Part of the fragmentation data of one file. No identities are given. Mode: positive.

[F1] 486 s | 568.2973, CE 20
ms2 = {
    60.0054: 5,
    81.0005: 6,
    109.9344: 6,
    190.9942: 5,
    227.1759: 6,
    238.7851: 6,
    242.2460: 6,
    245.9570: 3,
    263.2037: 6,
    392.2074: 5,
    471.1076: 5,
    472.8709: 6,
    522.3090: 5,
    554.2986: 7,
    568.2960: 100
}

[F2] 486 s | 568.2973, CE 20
ms2 = {
    174.0590: 5,
    178.2148: 6,
    230.9887: 6,
    235.0661: 6,
    289.8217: 4,
    296.0960: 6,
    304.0291: 5,
    304.3321: 5,
    319.3113: 6,
    462.2207: 5,
    462.9890: 5,
    513.3935: 6,
    519.8002: 6,
    568.2965: 100
}

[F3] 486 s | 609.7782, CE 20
ms2 = {
    70.0651: 5,
    171.0761: 8,
    197.1029: 4,
    214.1302: 19,
    268.1284: 7,
    323.0145: 19,
    329.1568: 6,
    355.0695: 11,
    367.0045: 20,
    368.0051: 4,
    381.1784: 4,
    384.1980: 4,
    438.1989: 7,
    524.7443: 25,
    525.2443: 9,
    600.7753: 8,
    601.2672: 5,
    609.7786: 100
}

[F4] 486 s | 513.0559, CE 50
ms2 = {
    91.0538: 10,
    105.0332: 47,
    118.0648: 21,
    192.0328: 29,
    208.0054: 17,
    210.0434: 33,
    236.0229: 48,
    254.0333: 20,
    262.9823: 24,
    271.9875: 50,
    278.9959: 13,
    279.9352: 12,
    280.9930: 100,
    338.1498: 52,
    344.0082: 12,
    353.0132: 17,
    380.1605: 15,
    469.0001: 16
}

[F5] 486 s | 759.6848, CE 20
ms2 = {
    70.0654: 21,
    187.0716: 5,
    187.1081: 100,
    188.1113: 6,
    243.1093: 8,
    243.1551: 5,
    261.1200: 7,
    354.1401: 6,
    357.1771: 39,
    358.1797: 7,
    372.1515: 15,
    373.1547: 5,
    389.3131: 5,
    454.2302: 21,
    455.2343: 5,
    512.2560: 6,
    537.6180: 5,
    567.9688: 5
}

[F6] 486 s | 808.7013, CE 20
ms2 = {
    71.0135: 3,
    86.0600: 5,
    114.8389: 3,
    189.0871: 100,
    190.0903: 10,
    265.1157: 10,
    287.0975: 4,
    355.1167: 3,
    526.9083: 3,
    534.7175: 3,
    569.1308: 3,
    754.9073: 4
}

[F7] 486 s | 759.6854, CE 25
ms2 = {
    70.0654: 43,
    110.0747: 4,
    186.0877: 4,
    187.0716: 13,
    187.1081: 100,
    243.1087: 8,
    261.1197: 13,
    268.1302: 5,
    298.6940: 4,
    301.1136: 7,
    321.6559: 4,
    354.1384: 4,
    354.2140: 5,
    357.1773: 36,
    372.1518: 14,
    454.2293: 16,
    634.4870: 4,
    745.7170: 4
}

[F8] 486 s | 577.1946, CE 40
ms2 = {
    152.0319: 25,
    178.2292: 5,
    204.0089: 16,
    206.0247: 33,
    242.0328: 4,
    247.0519: 21,
    248.0354: 21,
    258.9712: 13,
    265.1162: 6,
    279.9941: 4,
    291.0652: 4,
    293.0564: 21,
    309.0753: 6,
    335.0317: 4,
    335.0674: 100,
    422.3543: 3,
    447.9843: 4,
    556.9490: 4
}

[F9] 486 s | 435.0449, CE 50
ms2 = {
    61.0397: 9,
    68.0497: 100,
    70.0650: 4,
    114.0662: 3,
    140.0469: 4,
    155.0703: 3,
    166.0323: 3,
    190.0317: 3,
    221.9693: 3,
    241.0978: 3,
    245.9699: 4,
    263.9802: 13,
    273.9647: 12,
    287.9808: 6,
    305.9915: 4,
    329.0071: 4,
    331.0228: 26,
    365.0066: 3
}

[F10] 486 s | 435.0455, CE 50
ms2 = {
    61.0396: 9,
    68.0497: 100,
    140.0470: 4,
    155.0703: 4,
    166.0325: 3,
    190.0318: 6,
    211.0864: 9,
    221.9697: 5,
    263.9808: 13,
    273.9648: 10,
    287.9804: 6,
    295.9575: 7,
    305.9913: 4,
    329.0068: 7,
    331.0225: 26,
    336.9833: 6,
    365.0067: 7,
    388.9780: 5
}

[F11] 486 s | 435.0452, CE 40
ms2 = {
    61.0396: 5,
    68.0496: 45,
    84.0807: 3,
    155.0703: 4,
    226.1557: 3,
    259.1076: 7,
    259.1431: 4,
    263.9658: 4,
    263.9804: 14,
    273.9647: 11,
    304.0858: 3,
    305.9909: 8,
    329.0064: 7,
    331.0224: 100,
    349.0339: 7,
    365.0067: 8,
    388.9785: 5,
    406.9897: 10
}

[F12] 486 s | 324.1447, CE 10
ms2 = {
    301.0667: 2,
    324.1444: 100
}

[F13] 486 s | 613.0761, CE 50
ms2 = {
    228.9783: 15,
    229.9862: 13,
    245.9814: 26,
    246.9889: 100,
    247.9932: 6,
    257.9810: 18,
    273.9760: 34,
    291.9791: 9,
    309.9899: 11,
    345.0285: 21,
    347.0442: 4,
    365.0476: 5,
    383.0580: 4,
    389.0185: 8,
    407.0280: 9,
    409.0375: 5,
    435.0168: 5,
    453.0276: 20
}

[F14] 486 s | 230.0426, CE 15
ms2 = {
    86.0965: 3,
    140.0167: 4,
    159.9880: 1,
    182.0271: 2,
    184.0969: 1,
    187.9833: 1,
    201.0099: 1,
    202.0101: 8,
    202.1076: 2,
    206.9970: 1,
    207.0258: 1,
    207.0540: 1,
    212.0919: 2,
    212.1282: 1,
    212.1646: 1,
    230.0425: 100
}

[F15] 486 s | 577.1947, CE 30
ms2 = {
    70.0423: 4,
    175.0069: 5,
    206.0249: 10,
    258.9709: 12,
    262.7408: 5,
    265.1167: 8,
    309.0750: 12,
    326.0133: 6,
    335.0673: 100,
    348.7662: 5,
    366.3768: 5,
    373.0116: 5,
    378.3594: 5,
    381.3244: 5,
    397.6722: 5,
    455.8836: 5,
    567.6429: 5,
    573.1339: 6
}

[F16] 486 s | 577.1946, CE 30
ms2 = {
    152.0317: 6,
    206.0247: 10,
    247.0504: 3,
    248.0358: 3,
    258.9707: 2,
    265.1158: 5,
    293.0567: 4,
    307.0433: 3,
    309.0755: 3,
    326.0131: 3,
    335.0433: 3,
    335.0673: 100,
    373.0149: 4,
    393.9895: 4,
    447.9838: 5,
    466.9524: 2
}

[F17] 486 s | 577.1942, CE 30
ms2 = {
    152.0317: 5,
    206.0247: 10,
    240.0001: 2,
    247.0512: 3,
    265.1162: 3,
    291.0641: 2,
    293.0565: 3,
    307.0422: 2,
    309.0758: 4,
    335.0673: 100,
    373.0139: 5,
    393.9895: 2
}

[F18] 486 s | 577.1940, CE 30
ms2 = {
    152.0320: 7,
    204.0090: 2,
    206.0246: 8,
    247.0506: 3,
    248.0350: 2,
    258.9706: 5,
    265.1161: 4,
    291.0647: 2,
    293.0561: 4,
    309.0751: 3,
    326.0130: 6,
    335.0672: 100,
    351.0328: 2,
    393.9907: 3,
    466.9522: 3
}

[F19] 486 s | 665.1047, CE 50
ms2 = {
    97.9916: 4,
    116.0018: 9,
    119.1246: 3,
    134.0124: 7,
    173.7917: 3,
    178.2277: 5,
    221.9897: 12,
    222.9940: 3,
    223.9861: 7,
    240.0003: 100,
    241.0036: 17,
    241.9955: 43,
    258.0110: 70,
    259.0137: 9,
    260.0055: 32,
    272.0269: 3,
    400.9256: 3,
    463.5142: 3
}

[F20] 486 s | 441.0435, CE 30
ms2 = {
    105.0331: 11,
    192.0328: 8,
    210.0434: 9,
    224.0290: 21,
    236.0226: 25,
    237.0261: 11,
    238.0283: 5,
    240.0032: 100,
    240.0157: 13,
    241.0066: 6,
    254.0331: 9,
    255.0370: 5,
    258.0265: 5,
    264.1224: 5,
    265.0501: 4,
    265.1042: 7,
    266.1019: 6,
    311.1237: 11
}

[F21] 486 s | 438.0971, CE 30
ms2 = {
    192.0317: 15,
    210.0424: 37,
    218.0111: 6,
    228.0531: 6,
    236.0218: 74,
    237.0254: 4,
    254.0325: 100,
    255.0360: 5,
    272.0433: 3,
    327.1010: 37,
    328.1043: 4,
    345.1116: 3,
    353.0804: 5,
    358.0593: 3,
    397.0704: 18,
    398.0738: 2,
    415.0811: 4
}

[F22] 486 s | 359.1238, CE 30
ms2 = {
    105.0320: 100,
    106.0354: 4,
    180.0645: 9,
    210.0428: 2,
    254.0328: 2
}

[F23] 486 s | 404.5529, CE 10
ms2 = {
    105.0327: 28,
    134.0593: 27,
    135.0672: 29,
    136.0750: 5,
    162.0542: 4,
    180.0648: 42,
    181.0682: 3,
    224.0289: 4,
    225.0323: 4,
    302.0336: 5,
    315.0233: 17,
    316.0288: 10,
    323.0312: 3,
    324.0288: 100,
    325.0319: 6,
    382.0597: 8,
    383.0594: 3,
    384.0850: 18
}

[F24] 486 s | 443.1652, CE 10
ms2 = {
    86.0958: 2,
    136.0751: 4,
    170.0441: 1,
    180.0649: 1,
    251.1022: 1,
    338.0469: 1,
    383.0825: 1,
    397.0705: 10,
    398.0738: 2,
    401.0632: 1,
    402.0676: 2,
    415.0810: 3,
    420.0778: 1,
    429.1676: 3,
    429.6693: 1,
    434.1598: 4,
    434.6582: 2,
    443.1649: 100
}

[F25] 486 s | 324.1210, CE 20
ms2 = {
    209.0223: 1,
    252.0299: 1,
    278.0996: 4,
    324.1212: 100
}

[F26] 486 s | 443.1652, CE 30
ms2 = {
    70.0645: 18,
    74.0053: 41,
    86.0958: 100,
    88.0387: 36,
    105.0329: 16,
    112.0864: 14,
    136.0752: 66,
    142.0493: 15,
    145.0425: 19,
    236.0226: 34,
    242.0007: 14,
    251.1023: 28,
    254.0333: 24,
    281.9849: 27,
    303.1450: 16,
    320.1713: 14,
    397.0706: 17,
    435.1985: 14
}

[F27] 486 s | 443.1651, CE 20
ms2 = {
    74.0052: 23,
    86.0957: 100,
    88.0386: 22,
    136.0751: 62,
    170.0442: 13,
    233.0948: 13,
    242.0007: 18,
    251.1023: 41,
    281.9848: 17,
    293.0440: 11,
    335.1546: 12,
    338.0472: 17,
    397.0705: 58,
    402.0675: 12,
    407.1724: 12,
    415.0810: 13,
    429.1677: 12,
    443.1643: 64
}

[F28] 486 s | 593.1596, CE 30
ms2 = {
    221.9899: 8,
    237.0913: 8,
    240.0004: 50,
    255.1019: 17,
    258.0111: 35,
    299.0918: 3,
    307.0427: 100,
    308.0458: 3,
    325.0533: 46,
    351.0326: 70,
    369.0432: 31,
    410.1237: 3,
    420.1273: 7
}

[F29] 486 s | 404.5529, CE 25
ms2 = {
    105.0327: 100,
    106.0361: 10,
    134.0593: 34,
    135.0673: 6,
    162.0544: 7,
    163.0577: 4,
    180.0649: 11,
    224.0289: 4,
    225.0323: 4,
    228.0262: 8,
    244.0096: 9,
    262.0242: 5,
    293.0263: 10,
    302.0317: 42,
    313.0380: 5,
    320.0607: 7,
    345.0739: 4,
    384.0850: 14
}

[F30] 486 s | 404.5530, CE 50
ms2 = {
    95.0486: 13,
    105.0330: 100,
    106.0363: 14,
    118.0646: 6,
    134.0596: 13,
    192.0328: 6,
    210.0434: 9,
    218.0333: 5,
    230.0114: 5,
    235.0036: 9,
    236.0228: 6,
    244.0089: 19,
    253.0142: 5,
    254.0333: 5,
    296.1054: 5,
    325.9634: 8,
    341.0581: 4,
    382.9844: 8
}

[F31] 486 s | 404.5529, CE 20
ms2 = {
    105.0326: 100,
    106.0359: 8,
    134.0592: 59,
    135.0670: 20,
    136.0748: 6,
    162.0542: 9,
    163.0575: 6,
    180.0648: 23,
    224.0289: 5,
    228.0261: 7,
    279.0309: 7,
    293.0269: 15,
    302.0324: 76,
    315.0232: 7,
    316.0289: 17,
    320.0607: 7,
    324.0288: 49,
    384.0850: 26
}

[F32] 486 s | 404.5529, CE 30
ms2 = {
    105.0327: 100,
    106.0361: 11,
    134.0593: 29,
    162.0543: 4,
    180.0649: 5,
    228.0261: 5,
    236.0225: 4,
    243.0538: 4,
    244.0090: 19,
    253.0141: 6,
    254.0331: 4,
    262.0245: 5,
    293.0262: 9,
    302.0315: 30,
    313.0382: 4,
    320.0607: 5,
    382.9848: 4,
    384.0850: 6
}

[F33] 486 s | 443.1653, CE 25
ms2 = {
    74.0055: 31,
    86.0960: 100,
    88.0389: 28,
    105.0331: 10,
    136.0753: 58,
    142.0495: 12,
    145.0427: 15,
    170.0444: 10,
    233.0949: 11,
    236.0228: 15,
    242.0007: 22,
    251.1024: 32,
    254.0333: 11,
    281.9849: 20,
    320.1708: 10,
    338.0473: 10,
    397.0707: 28,
    435.1986: 12
}

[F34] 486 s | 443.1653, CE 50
ms2 = {
    70.0282: 15,
    70.0646: 100,
    74.0054: 47,
    86.0959: 59,
    88.0388: 52,
    91.0537: 14,
    105.0330: 24,
    112.0864: 38,
    115.0861: 21,
    136.0752: 94,
    192.0328: 48,
    210.0434: 63,
    225.1707: 17,
    236.0227: 28,
    248.9166: 12,
    251.1023: 25,
    254.0333: 20,
    303.1449: 32
}

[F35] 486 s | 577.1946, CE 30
ms2 = {
    152.0320: 6,
    206.0249: 10,
    247.0514: 3,
    248.0354: 2,
    258.9711: 6,
    265.1163: 5,
    291.0653: 3,
    293.0572: 3,
    309.0755: 8,
    326.0130: 4,
    335.0676: 100
}

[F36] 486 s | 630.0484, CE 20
ms2 = {
    202.0463: 6,
    224.0282: 3,
    406.0000: 6,
    407.0035: 2,
    450.9903: 2,
    451.9973: 1,
    468.9999: 56,
    470.0036: 8,
    487.0104: 12,
    584.0423: 5,
    585.0463: 5,
    586.0554: 3,
    630.0479: 100
}

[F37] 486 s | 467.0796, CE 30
ms2 = {
    105.0329: 2,
    142.0169: 3,
    158.9781: 4,
    160.0276: 3,
    176.9888: 24,
    194.9994: 34,
    213.0100: 5,
    236.0226: 6,
    244.0311: 100,
    245.0346: 5,
    254.0332: 3,
    262.0417: 71,
    263.0452: 4,
    280.0523: 4,
    288.0210: 13,
    306.0316: 13
}

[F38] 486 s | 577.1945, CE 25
ms2 = {
    152.0320: 2,
    206.0247: 4,
    265.1163: 4,
    309.0758: 4,
    326.0134: 4,
    335.0677: 100
}

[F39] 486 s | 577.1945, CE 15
ms2 = {
    265.1160: 3,
    326.0132: 3,
    335.0674: 100,
    370.0036: 3
}

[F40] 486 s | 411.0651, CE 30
ms2 = {
    221.9900: 8,
    240.0004: 53,
    240.9603: 14,
    257.9742: 5,
    258.0110: 100,
    258.9710: 74,
    272.0266: 2,
    276.0211: 2,
    276.9817: 7,
    281.0275: 2,
    307.0426: 33,
    325.0533: 36,
    326.0134: 9,
    351.0326: 7,
    368.9849: 3,
    369.0429: 8,
    386.9947: 3,
    392.9843: 2
}

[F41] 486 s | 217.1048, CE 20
ms2 = {
    217.1050: 100
}

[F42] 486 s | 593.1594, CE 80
ms2 = {
    56.9649: 20,
    97.9915: 47,
    116.0021: 100,
    134.0126: 83,
    152.0230: 3,
    160.0279: 3,
    198.9737: 5,
    221.9893: 6,
    240.0001: 30,
    258.0108: 22
}

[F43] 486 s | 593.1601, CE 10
ms2 = {
    351.0326: 2,
    593.1596: 100
}

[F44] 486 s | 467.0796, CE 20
ms2 = {
    105.0326: 3,
    194.9991: 2,
    244.0309: 60,
    245.0345: 3,
    262.0415: 54,
    263.0451: 3,
    263.1386: 2,
    280.0521: 5,
    288.0208: 73,
    289.0240: 4,
    303.0647: 6,
    306.0314: 100,
    307.0346: 6,
    341.9355: 3,
    347.0546: 11,
    379.0633: 3,
    381.0424: 3,
    467.0795: 23
}

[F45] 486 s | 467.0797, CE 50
ms2 = {
    56.9642: 39,
    105.0329: 4,
    142.0170: 18,
    143.0010: 6,
    158.9782: 20,
    160.0276: 14,
    161.0116: 8,
    176.9888: 84,
    177.9925: 2,
    192.0328: 5,
    194.9994: 100,
    196.0031: 3,
    210.0433: 6,
    213.0100: 13,
    218.0152: 3,
    236.0228: 3,
    244.0311: 6,
    262.0416: 3
}

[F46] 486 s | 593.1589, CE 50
ms2 = {
    97.9913: 2,
    116.0021: 6,
    134.0126: 6,
    221.9897: 10,
    237.0911: 3,
    240.0003: 100,
    255.1015: 2,
    258.0108: 72,
    307.0419: 2
}

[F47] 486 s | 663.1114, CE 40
ms2 = {
    240.0007: 6,
    258.0112: 100,
    272.0269: 3,
    276.0218: 3,
    281.0273: 5,
    307.0429: 4,
    325.0535: 19,
    369.0434: 3
}

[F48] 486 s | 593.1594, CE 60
ms2 = {
    56.9648: 2,
    97.9915: 11,
    116.0020: 28,
    134.0126: 27,
    160.0281: 3,
    221.9897: 10,
    240.0002: 100,
    258.0108: 75
}

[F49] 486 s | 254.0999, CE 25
ms2 = {
    91.0537: 32,
    105.0330: 19,
    167.0025: 21,
    167.9865: 25,
    170.0421: 20,
    179.0023: 15,
    192.0107: 18,
    192.0330: 54,
    207.9902: 42,
    208.0057: 19,
    210.0436: 96,
    225.0235: 25,
    226.0000: 18,
    226.0268: 19,
    228.0544: 16,
    236.0229: 100,
    236.1279: 18,
    254.1001: 80
}

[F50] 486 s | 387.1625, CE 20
ms2 = {
    199.0210: 3,
    209.0120: 5,
    211.0478: 2,
    211.0945: 2,
    211.1303: 79,
    212.1339: 5,
    227.0226: 14,
    236.0230: 2,
    245.0330: 2,
    387.1626: 100
}

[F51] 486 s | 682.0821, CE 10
ms2 = {
    325.0156: 3,
    326.0136: 24,
    344.0243: 2,
    369.0052: 9,
    370.0037: 57,
    387.0156: 2,
    388.0145: 9,
    499.0467: 3,
    526.0448: 3,
    552.0406: 1,
    553.0402: 19,
    682.0823: 100
}

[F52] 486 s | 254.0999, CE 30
ms2 = {
    91.0538: 24,
    105.0331: 19,
    167.0025: 12,
    167.9866: 14,
    169.0884: 11,
    179.0023: 9,
    179.9952: 9,
    192.0110: 10,
    192.0330: 77,
    196.9742: 15,
    207.9902: 23,
    208.0057: 16,
    210.0437: 100,
    225.0235: 17,
    226.0269: 13,
    228.0542: 11,
    236.0230: 44,
    254.1008: 9
}

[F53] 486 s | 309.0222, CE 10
ms2 = {
    221.9917: 4,
    240.0011: 3,
    258.0112: 69,
    260.0062: 33,
    267.9955: 8,
    284.0272: 6,
    286.0062: 75,
    291.0652: 3,
    301.0526: 3,
    309.0220: 100
}

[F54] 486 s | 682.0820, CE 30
ms2 = {
    239.9628: 20,
    240.9604: 36,
    257.9733: 21,
    258.9711: 100,
    272.9868: 2,
    276.9817: 6,
    284.0029: 3,
    298.0188: 2,
    325.0153: 4,
    326.0136: 97,
    343.0097: 5,
    344.0240: 4,
    370.0041: 7
}

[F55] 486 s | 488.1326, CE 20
ms2 = {
    223.0458: 3,
    237.0912: 7,
    255.1017: 18,
    273.1128: 3,
    276.0725: 3,
    294.0827: 15,
    299.0912: 8,
    312.0934: 82,
    392.0768: 3,
    444.1444: 76,
    488.1339: 100
}

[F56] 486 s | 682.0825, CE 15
ms2 = {
    257.9732: 3,
    325.0156: 10,
    326.0138: 80,
    344.0241: 4,
    369.0055: 14,
    370.0039: 100,
    387.0162: 4,
    388.0149: 17,
    526.0456: 3,
    553.0403: 12,
    682.0828: 13
}

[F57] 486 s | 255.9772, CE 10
ms2 = {
    70.0649: 1,
    167.0852: 2,
    174.0227: 2,
    192.0334: 16,
    210.0438: 10,
    210.1124: 2,
    215.0491: 3,
    219.0159: 1,
    233.0595: 4,
    234.0243: 3,
    237.0266: 9,
    237.0755: 1,
    237.1119: 1,
    237.2211: 2,
    238.1074: 2,
    239.1492: 4,
    244.0091: 4,
    255.9774: 100
}

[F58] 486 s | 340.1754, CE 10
ms2 = {
    85.0282: 1,
    137.0595: 4,
    206.9975: 2,
    218.0127: 2,
    219.0217: 1,
    225.0082: 2,
    236.0229: 8,
    254.0335: 8,
    263.0111: 1,
    282.0448: 2,
    294.0450: 1,
    310.0397: 15,
    311.0429: 2,
    312.0547: 1,
    323.0477: 2,
    328.0504: 22,
    329.0535: 4,
    340.1754: 100
}

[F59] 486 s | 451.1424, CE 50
ms2 = {
    56.9642: 4,
    105.0330: 6,
    118.0646: 3,
    144.0501: 3,
    146.9047: 5,
    164.9153: 12,
    182.9259: 3,
    192.0327: 12,
    210.0433: 12,
    217.1042: 27,
    228.0535: 3,
    236.0224: 6,
    263.9629: 5,
    274.1798: 5,
    275.1098: 100,
    276.1129: 7,
    279.9578: 4,
    281.9735: 6
}

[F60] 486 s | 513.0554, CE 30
ms2 = {
    105.0317: 4,
    202.0462: 3,
    310.0387: 3,
    328.0493: 6,
    332.0096: 3,
    334.0890: 3,
    344.0081: 8,
    353.0122: 14,
    371.0083: 7,
    380.0137: 5,
    390.0263: 10,
    401.0265: 6,
    410.0322: 67,
    411.0350: 5,
    423.0316: 4,
    424.0297: 100,
    425.0317: 7,
    484.9727: 3
}

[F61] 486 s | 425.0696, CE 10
ms2 = {
    162.0537: 1,
    180.0646: 2,
    202.0466: 1,
    224.0288: 9,
    248.0913: 1,
    249.0364: 1,
    264.0214: 1,
    295.1276: 1,
    319.0534: 2,
    336.0666: 1,
    363.0425: 1,
    380.1363: 1,
    381.0516: 1,
    383.0915: 1,
    425.0693: 100
}

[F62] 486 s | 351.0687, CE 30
ms2 = {
    91.0535: 23,
    105.0328: 42,
    118.0645: 24,
    175.0361: 38,
    192.0327: 62,
    194.9973: 32,
    199.0209: 20,
    205.9895: 38,
    208.0051: 36,
    210.0433: 100,
    224.0002: 16,
    253.0181: 19,
    271.0289: 16,
    279.9739: 14,
    282.0447: 17,
    310.0160: 15,
    327.0425: 20,
    327.1014: 13
}

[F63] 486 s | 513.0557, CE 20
ms2 = {
    202.0460: 3,
    328.0495: 2,
    340.0494: 3,
    390.0267: 4,
    402.0315: 2,
    410.0322: 14,
    411.0368: 2,
    412.0347: 3,
    423.0321: 4,
    424.0296: 100,
    425.0313: 6,
    432.5318: 3,
    433.0344: 4,
    471.9662: 3
}

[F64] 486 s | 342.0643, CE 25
ms2 = {
    142.0309: 6,
    165.0513: 4,
    167.0804: 2,
    184.0417: 100,
    185.0454: 4,
    217.0011: 3
}

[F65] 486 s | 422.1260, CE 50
ms2 = {
    91.0538: 3,
    93.0695: 4,
    101.9633: 7,
    105.0331: 15,
    107.0851: 6,
    109.1008: 4,
    118.0647: 37,
    119.0681: 3,
    135.1164: 3,
    150.9837: 13,
    189.9947: 4,
    192.0103: 9,
    199.0414: 2,
    206.0260: 13,
    208.0053: 100,
    209.0081: 6,
    225.0569: 10,
    226.0160: 5
}

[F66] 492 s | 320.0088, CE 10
ms2 = {
    105.0327: 3,
    206.9973: 5,
    233.9847: 6,
    234.0245: 4,
    234.9923: 100,
    235.0168: 9,
    235.9954: 7,
    236.0224: 3,
    251.9950: 4,
    253.0029: 11,
    278.0447: 36,
    278.9814: 7,
    279.0480: 6,
    279.9901: 39,
    296.0553: 15,
    296.9928: 44,
    297.0576: 3,
    297.9969: 4
}

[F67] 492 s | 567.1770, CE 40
ms2 = {
    116.0022: 2,
    142.0179: 4,
    160.0285: 4,
    188.0387: 3,
    192.0336: 5,
    206.0493: 5,
    218.0493: 2,
    259.0758: 100,
    260.0599: 6,
    277.0865: 26,
    303.0657: 2
}

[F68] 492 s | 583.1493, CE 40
ms2 = {
    157.9902: 10,
    165.0001: 3,
    175.0168: 5,
    191.0032: 8,
    200.9960: 4,
    208.0059: 14,
    209.0137: 3,
    230.0267: 6,
    232.0423: 20,
    234.0216: 100,
    243.0430: 3,
    273.0326: 22,
    274.0402: 3,
    275.0481: 70,
    276.0323: 5,
    291.0432: 3,
    293.0588: 30,
    319.0381: 9
}

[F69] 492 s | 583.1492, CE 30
ms2 = {
    232.0423: 6,
    234.0215: 33,
    273.0325: 8,
    274.0403: 5,
    275.0480: 100,
    276.0323: 5,
    293.0587: 58,
    301.0274: 3,
    319.0380: 21,
    343.0744: 3,
    360.1011: 4,
    361.0851: 6,
    393.0901: 2,
    411.1008: 3
}

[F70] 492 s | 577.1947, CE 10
ms2 = {
    134.9235: 3,
    183.9250: 4,
    237.2389: 2,
    254.2137: 4,
    275.1176: 3,
    335.0679: 100,
    353.3702: 4,
    355.0712: 6,
    381.2637: 4,
    407.7048: 3,
    492.5154: 3,
    516.9682: 3,
    524.8984: 4,
    536.1447: 5
}

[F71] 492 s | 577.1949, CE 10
ms2 = {
    74.9765: 2,
    88.9137: 2,
    176.1621: 2,
    265.1168: 2,
    306.2690: 2,
    326.0132: 5,
    335.0441: 3,
    335.0679: 100,
    355.0712: 6,
    370.0038: 12,
    388.0143: 3,
    396.2573: 2,
    409.7993: 2,
    410.5041: 3,
    535.0424: 2,
    556.1140: 2
}

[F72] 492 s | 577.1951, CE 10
ms2 = {
    62.9395: 2,
    170.9930: 3,
    178.2252: 5,
    213.9652: 3,
    235.8450: 3,
    249.0084: 2,
    256.9050: 3,
    265.1164: 4,
    303.2306: 3,
    332.7545: 3,
    335.0678: 100,
    451.1385: 3,
    503.4662: 3,
    506.0666: 2,
    569.1462: 3
}

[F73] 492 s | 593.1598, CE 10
ms2 = {
    71.9131: 1,
    72.0202: 1,
    76.8823: 1,
    113.0732: 1,
    190.8883: 1,
    205.8758: 1,
    256.8927: 1,
    351.0338: 5,
    355.0698: 4,
    369.0444: 3,
    370.9724: 1,
    386.8564: 1,
    410.1224: 2,
    451.8968: 1,
    464.4844: 1,
    524.7313: 1,
    562.3249: 1,
    593.1592: 100
}

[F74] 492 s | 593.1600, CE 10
ms2 = {
    61.0463: 1,
    101.8957: 1,
    112.0912: 1,
    178.9966: 1,
    281.1473: 2,
    296.2151: 1,
    323.7312: 1,
    335.0675: 2,
    351.0326: 4,
    355.0707: 4,
    383.4333: 1,
    409.2635: 1,
    410.1230: 2,
    433.2780: 1,
    536.9725: 1,
    539.6864: 1,
    549.8017: 2,
    593.1594: 100
}

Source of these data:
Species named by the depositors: Homo sapiens
Project: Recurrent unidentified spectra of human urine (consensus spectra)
